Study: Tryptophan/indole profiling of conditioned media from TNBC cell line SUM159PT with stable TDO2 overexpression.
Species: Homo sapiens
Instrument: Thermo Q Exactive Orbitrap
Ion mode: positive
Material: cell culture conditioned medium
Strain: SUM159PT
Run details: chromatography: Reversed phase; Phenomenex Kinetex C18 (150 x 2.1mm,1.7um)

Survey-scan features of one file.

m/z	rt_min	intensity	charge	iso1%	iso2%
132.003	0.61	7.1e5	-	-	-
189.160	0.61	6.6e5	-	-	-
219.083	0.61	9.8e6	1	6	-
419.044	0.61	6.7e6	1	11	3
487.031	0.61	3.5e6	1	14	-
555.019	0.61	2.4e6	1	12	-
556.859	0.61	2.0e6	-	-	-
623.006	0.61	1.8e6	1	17	-
200.040	0.61	1.3e6	-	-	-
690.993	0.61	1.3e6	-	-	-
178.059	0.61	1.0e6	-	-	-
232.917	0.61	8.2e5	-	-	-
300.904	0.61	7.3e5	-	-	-
261.087	0.62	1.3e8	1	8	4
283.069	0.62	5.1e7	1	9	4
104.107	0.62	2.0e7	-	-	-
351.057	0.62	1.4e7	1	9	3
352.897	0.62	5.8e6	-	-	-
420.884	0.62	4.8e6	-	-	-
164.930	0.62	3.4e6	-	-	-
488.871	0.62	2.8e6	-	-	-
284.910	0.62	2.3e6	-	-	-
232.896	0.62	2.1e6	-	-	-
354.894	0.62	1.8e6	-	-	-
477.002	0.62	1.8e6	-	-	-
302.114	0.62	1.6e6	1	11	-
422.881	0.62	1.5e6	-	-	-
544.990	0.62	1.3e6	-	-	-
546.830	0.62	1.2e6	-	-	-
612.977	0.62	1.1e6	-	-	-
134.019	0.62	9.8e5	-	-	-
480.840	0.62	9.7e5	-	-	-
490.868	0.62	9.1e5	-	-	-
286.907	0.62	8.2e5	-	-	-
234.893	0.62	7.4e5	-	-	-
135.003	0.62	7.1e5	-	-	-
368.871	0.62	6.1e5	-	-	-
216.922	0.62	2.6e7	1	2	32
299.043	0.62	3.4e6	1	8	10
342.868	0.62	2.3e6	-	-	-
409.015	0.62	2.1e6	-	-	-
410.855	0.62	2.1e6	-	-	-
219.026	0.62	1.9e6	-	-	-
148.935	0.62	1.9e6	-	-	-
543.149	0.62	1.5e6	1	18	-
478.843	0.62	1.4e6	-	-	-
344.865	0.62	1.2e6	-	-	-
412.852	0.62	1.2e6	-	-	-
179.090	0.62	1.0e6	-	-	-
611.137	0.62	1.0e6	-	-	-
271.039	0.62	9.2e5	-	-	-
468.814	0.62	8.1e5	-	-	-
411.012	0.62	7.6e5	-	-	-
470.811	0.62	6.3e5	-	-	-
534.961	0.62	6.2e5	-	-	-
197.101	0.63	1.4e7	1	7	-
206.894	0.63	5.0e6	-	-	-
140.068	0.63	3.8e6	-	-	-
208.891	0.63	3.1e6	-	-	-
225.034	0.63	2.4e6	-	-	-
274.881	0.63	1.7e6	-	-	-
280.092	0.63	1.6e6	-	-	-
400.827	0.63	1.2e6	-	-	-
276.878	0.63	1.2e6	-	-	-
402.824	0.63	1.1e6	-	-	-
457.180	0.63	1.1e6	-	-	-
332.839	0.63	1.1e6	-	-	-
334.836	0.63	1.0e6	-	-	-
466.974	0.63	9.4e5	-	-	-
468.970	0.63	6.9e5	-	-	-
80.948	0.63	2.2e7	-	-	-
205.068	0.63	3.0e6	1	6	-
264.852	0.63	1.7e6	-	-	-
266.849	0.63	1.7e6	-	-	-
324.808	0.63	1.0e6	-	-	-
322.811	0.63	7.7e5	-	-	-
239.106	0.64	1.1e8	1	9	4
104.107	0.64	9.5e7	1	0	-
175.119	0.64	7.1e7	1	6	-
203.052	0.64	4.3e7	1	6	1
82.945	0.64	8.0e6	-	-	-
277.061	0.64	6.5e6	1	9	8
90.055	0.64	6.2e6	1	3	-
341.028	0.64	5.1e6	1	8	35
499.186	0.64	3.8e6	1	17	10
398.986	0.64	3.1e6	1	7	69
191.040	0.64	1.8e6	1	6	-
458.942	0.64	1.7e6	-	-	-
96.922	0.64	1.6e6	-	-	-
244.079	0.64	1.5e6	1	10	-
521.168	0.64	1.4e6	1	22	-
456.945	0.64	1.4e6	-	-	-
413.217	0.64	1.4e6	1	15	-
516.900	0.64	8.4e5	-	-	-
574.859	0.64	7.9e5	-	-	-
176.116	0.64	7.5e5	-	-	-
222.888	0.64	7.4e5	-	-	-
514.903	0.64	6.7e5	-	-	-
240.104	0.64	6.5e5	-	-	-
365.105	0.65	5.9e6	1	15	3
477.204	0.65	4.8e6	1	20	8
147.076	0.65	4.8e6	1	4	-
256.820	0.65	4.5e6	-	-	-
130.050	0.65	3.8e6	1	4	-
254.823	0.65	3.4e6	-	-	-
138.906	0.65	3.3e6	-	-	-
196.865	0.65	3.0e6	-	-	-
148.060	0.65	2.8e6	1	5	-
377.004	0.65	2.8e6	1	9	64
198.862	0.65	2.6e6	-	-	-
383.115	0.65	2.6e6	1	16	-
140.903	0.65	2.2e6	-	-	-
258.817	0.65	2.1e6	-	-	-
169.058	0.65	2.0e6	1	5	-
314.779	0.65	1.7e6	-	-	-
372.737	0.65	1.5e6	-	-	-
312.782	0.65	1.2e6	-	-	-
316.776	0.65	1.2e6	-	-	-
374.734	0.65	1.1e6	-	-	-
120.065	0.65	9.0e5	-	-	-
441.150	0.65	9.0e5	-	-	-
200.859	0.65	8.9e5	-	-	-
436.960	0.65	8.6e5	-	-	-
430.696	0.65	8.6e5	-	-	-
434.963	0.65	8.6e5	-	-	-
265.111	0.65	8.1e5	-	-	-
494.842	0.65	8.0e5	-	-	-
463.132	0.65	7.7e5	-	-	-
432.693	0.65	7.3e5	-	-	-
552.877	0.65	7.3e5	-	-	-
494.918	0.65	6.7e5	-	-	-
370.740	0.65	6.7e5	-	-	-
83.060	0.65	6.1e6	-	-	-
105.110	0.65	5.6e6	1	4	-
376.928	0.65	1.1e6	-	-	-
378.925	0.65	1.1e6	-	-	-
318.969	0.66	2.0e6	-	-	-
320.966	0.66	1.3e6	1	6	13
98.984	0.66	7.8e6	-	-	-
261.011	0.66	2.1e6	1	7	30
148.114	0.66	1.6e6	1	4	-
192.024	0.66	9.7e5	-	-	-
354.169	0.66	9.3e5	-	-	-
137.071	0.66	8.4e5	1	9	-
423.063	0.66	8.2e5	1	14	31
403.028	0.66	6.0e5	-	-	-
83.060	0.67	6.4e6	-	-	-
142.948	0.67	2.3e6	-	-	-
162.112	0.67	1.4e6	1	7	-
323.011	0.67	1.6e6	1	7	-
98.984	0.68	1.1e7	-	-	-
118.086	0.68	9.3e6	1	6	-
83.060	0.68	6.2e6	-	-	-
114.066	0.68	2.3e6	1	5	8
140.011	0.68	1.2e6	-	-	-
116.070	0.69	3.1e7	1	6	-
132.077	0.69	3.2e6	1	4	-
70.065	0.70	1.7e6	1	4	-
203.150	0.70	9.1e5	1	7	-
146.117	0.70	1.1e6	1	7	-
317.055	0.71	2.9e6	1	10	2
83.060	0.71	5.5e6	-	-	-
339.037	0.71	7.1e5	1	11	-
83.060	0.73	6.1e6	-	-	-
76.039	0.76	1.3e6	1	2	-
83.060	0.79	4.6e6	-	-	-
110.020	0.81	9.9e5	-	-	-
99.531	0.82	7.0e5	-	-	-
139.982	0.82	6.8e5	-	-	-
192.032	0.82	4.2e6	1	5	4
146.027	0.82	1.3e6	1	5	4
258.144	0.84	6.0e5	1	11	-
229.118	0.85	6.3e6	1	10	-
72.081	0.85	1.4e6	-	-	-
160.133	0.87	7.4e5	-	-	-
192.032	0.88	4.0e6	1	14	4
146.117	0.88	1.5e6	-	-	-
146.027	0.88	1.4e6	-	-	-
118.086	0.88	6.9e7	1	6	-
72.081	0.88	1.8e7	1	4	-
173.092	0.88	3.2e6	-	-	-
84.044	0.88	1.1e6	-	-	-
203.102	0.88	9.3e5	-	-	-
192.159	0.89	3.0e7	1	9	1
204.123	0.89	7.0e6	1	8	-
189.123	0.89	5.3e6	1	7	-
139.050	0.89	4.3e6	1	6	-
239.224	0.89	3.5e6	-	-	-
150.058	0.89	2.5e6	-	-	-
219.134	0.89	2.3e6	-	-	-
246.144	0.89	2.3e6	1	10	-
158.117	0.89	2.2e6	-	-	-
148.097	0.89	1.6e6	-	-	-
283.041	0.89	1.6e6	-	-	-
133.061	0.89	1.4e6	-	-	-
241.221	0.89	1.3e6	-	-	-
245.076	0.89	8.9e5	-	-	-
90.055	0.89	8.3e5	-	-	-
115.050	0.89	7.7e5	-	-	-
286.150	0.89	7.4e5	-	-	-
134.045	0.89	6.6e5	-	-	-
203.139	0.89	6.1e5	-	-	-
230.113	0.89	6.1e5	-	-	-
130.050	0.89	2.2e8	1	6	1
182.081	0.89	6.6e7	1	9	-
102.128	0.89	6.6e7	1	8	-
136.076	0.89	1.8e7	1	8	-
165.054	0.89	1.5e7	1	9	-
153.041	0.89	1.2e7	1	5	4
259.092	0.89	1.1e7	-	-	-
297.108	0.89	1.1e7	1	12	-
137.046	0.89	8.5e6	1	4	-
169.035	0.89	6.5e6	1	5	-
231.097	0.89	6.4e6	1	9	-
123.044	0.89	4.4e6	1	7	-
152.032	0.89	4.3e6	1	8	1
217.118	0.89	4.0e6	1	9	-
215.016	0.89	3.6e6	1	7	-
148.043	0.89	3.2e6	-	-	-
147.044	0.89	3.1e6	1	9	-
247.128	0.89	3.0e6	1	12	-
210.061	0.89	2.6e6	-	-	-
280.138	0.89	2.5e6	1	9	-
175.108	0.89	2.2e6	-	-	-
119.049	0.89	2.2e6	1	10	-
307.083	0.89	2.1e6	2	21	-
176.055	0.89	2.0e6	-	-	-
187.107	0.89	1.9e6	-	-	-
204.134	0.89	1.7e6	-	-	-
260.160	0.89	1.5e6	-	-	-
205.118	0.89	1.5e6	-	-	-
170.081	0.89	1.5e6	-	-	-
227.102	0.89	1.4e6	-	-	-
258.108	0.89	1.3e6	-	-	-
244.129	0.89	1.2e6	-	-	-
171.076	0.89	1.1e6	-	-	-
166.072	0.89	9.7e5	-	-	-
212.091	0.89	8.8e5	-	-	-
262.128	0.89	8.0e5	-	-	-
233.149	0.89	7.9e5	-	-	-
174.149	0.89	7.5e5	1	13	-
213.123	0.89	7.4e5	-	-	-
333.176	0.89	7.2e5	-	-	-
245.113	0.89	7.1e5	-	-	-
340.099	0.89	7.1e5	-	-	-
315.018	0.89	6.9e5	-	-	-
229.154	0.89	6.8e5	-	-	-
286.139	0.89	6.5e5	-	-	-
121.040	0.89	6.5e5	-	-	-
156.077	0.89	6.3e5	-	-	-
269.160	0.89	6.2e5	-	-	-
261.660	0.90	1.6e6	2	28	-
205.028	0.90	7.1e5	1	6	-
198.087	0.91	1.4e7	1	8	-
232.129	0.91	1.4e6	-	-	-
90.526	0.92	1.6e6	-	-	-
113.964	0.92	1.2e6	-	-	-
98.512	0.93	1.7e6	-	-	-
110.020	0.93	1.4e6	-	-	-
139.982	0.93	8.8e5	-	-	-
86.096	0.94	9.4e5	-	-	-
219.134	0.94	1.9e6	1	8	-
175.108	0.94	1.3e6	-	-	-
174.149	0.94	9.3e5	-	-	-
132.102	0.95	1.0e7	1	7	-
101.023	0.96	8.2e5	-	-	-
233.113	0.97	1.1e6	-	-	-
247.128	0.97	6.3e5	-	-	-
147.076	0.97	2.4e6	1	5	-
129.066	0.97	2.0e6	1	4	-
169.058	0.97	1.9e6	1	4	-
202.118	0.98	2.8e7	2	18	-
175.119	0.98	7.9e6	1	6	-
201.123	0.98	2.4e6	1	7	27
288.202	0.98	2.3e6	1	11	-
184.600	0.98	1.9e6	2	15	-
172.108	0.98	1.5e6	2	14	-
193.113	0.98	1.2e6	2	17	-
141.102	0.98	8.5e5	-	-	-
166.086	0.98	6.0e5	-	-	-
403.229	0.99	3.9e6	1	15	2
132.102	1.00	1.1e8	1	0	-
86.096	1.00	3.0e7	1	5	-
133.105	1.00	7.6e6	1	2	-
83.060	1.00	8.2e6	-	-	-
170.096	1.00	7.0e5	-	-	-
90.526	1.01	2.3e6	-	-	-
118.086	1.01	1.7e6	-	-	-
203.139	1.01	9.2e5	-	-	-
102.034	1.02	2.7e6	-	-	-
181.026	1.03	6.0e6	1	5	-
226.083	1.03	2.0e6	1	6	-
203.008	1.03	1.8e6	1	4	-
198.052	1.03	1.6e6	1	5	-
86.060	1.03	1.0e6	1	3	-
261.144	1.03	7.7e5	1	10	-
218.138	1.04	2.2e6	1	9	-
83.060	1.05	5.4e6	-	-	-
90.526	1.05	2.3e6	-	-	-
98.512	1.05	2.2e6	-	-	-
146.081	1.06	7.9e5	-	-	-
168.063	1.06	7.8e5	-	-	-
173.078	1.07	8.1e5	1	6	-
102.034	1.09	2.3e6	-	-	-
90.526	1.09	2.2e6	-	-	-
215.139	1.11	8.3e5	1	8	-
160.076	1.12	7.2e5	1	9	-
90.526	1.14	2.4e6	-	-	-
83.060	1.18	6.0e6	-	-	-
102.034	1.18	2.4e6	-	-	-
98.512	1.19	2.6e6	-	-	-
297.108	1.19	9.4e5	-	-	-
217.154	1.20	1.6e6	1	10	-
311.123	1.21	6.2e5	1	15	-
102.034	1.23	2.7e6	-	-	-
90.526	1.23	2.4e6	-	-	-
90.526	1.30	2.5e6	-	-	-
102.034	1.33	2.7e6	-	-	-
83.060	1.34	7.0e6	-	-	-
110.020	1.34	2.5e6	-	-	-
182.985	1.34	1.0e6	1	4	-
143.040	1.34	8.9e5	-	-	-
158.003	1.34	7.6e5	-	-	-
167.013	1.34	5.9e5	-	-	-
113.964	1.35	1.6e6	-	-	-
139.982	1.35	1.4e6	-	-	-
99.531	1.36	1.1e6	-	-	-
111.039	1.37	5.9e5	-	-	-
170.096	1.38	7.8e5	-	-	-
82.537	1.38	7.1e5	-	-	-
166.086	1.38	6.4e7	1	10	-
120.081	1.38	3.2e7	1	9	-
90.526	1.38	2.8e6	-	-	-
98.512	1.38	2.8e6	-	-	-
103.054	1.38	6.8e5	1	7	-
149.060	1.38	6.1e5	1	7	-
209.092	1.39	2.6e6	1	10	-
192.065	1.39	6.6e5	1	10	-
83.060	1.40	6.0e6	-	-	-
90.526	1.41	2.4e6	-	-	-
76.039	1.41	1.2e6	-	-	-
82.537	1.41	7.0e5	-	-	-
102.034	1.41	2.8e6	-	-	-
246.144	1.42	9.5e5	1	10	-
102.034	1.47	2.3e6	-	-	-
76.039	1.47	1.2e6	-	-	-
98.512	1.48	1.7e6	-	-	-
170.096	1.48	6.9e5	-	-	-
139.982	1.48	1.3e6	-	-	-
83.060	1.51	5.6e6	-	-	-
98.512	1.52	1.6e6	-	-	-
219.134	1.53	1.7e6	1	9	-
90.526	1.54	2.3e6	-	-	-
100.076	1.56	6.6e5	1	5	-
118.086	1.57	1.7e6	-	-	-
158.961	1.58	7.2e5	-	-	-
247.128	1.60	6.0e5	1	10	-
98.512	1.62	1.2e6	-	-	-
83.060	1.63	3.5e6	-	-	-
102.034	1.63	2.1e6	1	1	-
102.128	1.63	6.4e5	-	-	-
111.020	1.64	2.0e6	-	-	-
195.123	1.64	1.3e6	1	7	-
217.105	1.64	6.8e5	-	-	-
220.118	1.65	1.5e7	1	10	-
242.099	1.65	2.7e6	1	9	-
132.102	1.66	8.7e5	1	5	-
412.194	1.66	3.5e6	3	58	-
189.123	1.66	2.4e6	-	-	-
233.149	1.66	2.0e6	1	9	-
282.148	1.66	1.9e6	3	42	-
279.134	1.66	1.5e6	-	-	-
118.086	1.67	1.3e6	-	-	-
76.039	1.67	1.3e6	-	-	-
501.745	1.67	1.3e6	2	44	-
445.217	1.67	1.1e6	3	73	-
229.155	1.68	2.3e7	1	12	-
247.129	1.68	8.9e6	1	10	-
261.144	1.68	4.5e6	-	-	-
232.154	1.68	2.9e6	-	-	-
578.947	1.68	1.2e6	3	81	-
678.291	1.68	1.0e6	2	74	-
166.086	1.68	1.0e6	1	9	-
99.512	1.68	9.9e5	-	-	-
229.629	1.68	9.5e5	2	23	-
116.071	1.68	7.4e5	-	-	-
120.081	1.68	6.5e5	1	10	-
298.096	1.68	2.1e7	1	12	-
239.149	1.68	2.7e6	1	10	-
442.146	1.68	2.0e6	1	20	-
136.062	1.68	1.8e6	-	-	-
221.577	1.68	1.3e6	-	-	-
295.094	1.68	1.3e6	-	-	-
280.129	1.68	8.2e5	-	-	-
707.339	1.68	7.8e5	3	124	-
157.084	1.68	6.9e5	-	-	-
256.175	1.68	6.6e5	-	-	-
188.070	1.69	2.3e7	1	11	-
205.097	1.69	2.0e7	1	12	-
267.133	1.69	3.6e6	-	-	-
